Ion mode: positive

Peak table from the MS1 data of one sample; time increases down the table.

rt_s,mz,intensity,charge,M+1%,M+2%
897,623.608,2.3e1,-,-,-
897,672.626,2.2e1,-,-,-
897,621.588,2.1e1,-,-,-
897,158.962,1.8e1,-,-,-
898,157.078,2.0e1,-,-,-
898,508.252,4.7e1,-,-,-
898,592.558,4.5e1,-,-,-
898,608.600,3.7e1,-,-,-
898,568.568,3.5e1,-,-,-
898,646.599,3.2e1,-,-,-
898,650.642,3.0e1,-,-,-
899,508.476,7.5e1,-,-,-
899,552.531,5.2e1,-,-,-
899,554.551,4.0e1,-,-,-
899,650.630,3.5e1,-,-,-
899,578.177,3.5e1,-,-,-
899,521.469,2.4e1,-,-,-
899,582.580,4.3e1,-,-,-
899,470.453,3.8e1,-,-,-
899,602.552,3.3e1,-,-,-
899,619.572,2.8e1,-,-,-
899,541.531,2.6e1,-,-,-
899,527.516,2.4e1,-,-,-
899,649.628,2.2e1,-,-,-
900,510.489,6.6e1,-,-,-
900,520.478,5.2e1,1,49,-
900,564.526,5.1e1,-,-,-
900,606.571,4.6e1,-,-,-
900,354.324,4.4e1,-,-,-
900,512.502,3.7e1,-,-,-
900,628.562,2.8e1,-,-,-
900,338.158,2.3e1,-,-,-
900,339.158,6.2e1,-,-,-
900,186.978,5.8e1,-,-,-
900,526.523,4.9e1,-,-,-
900,551.514,3.2e1,-,-,-
900,284.903,3.1e1,-,-,-
900,575.520,2.7e1,-,-,-
900,314.274,2.6e1,-,-,-
900,483.252,2.4e1,-,-,-
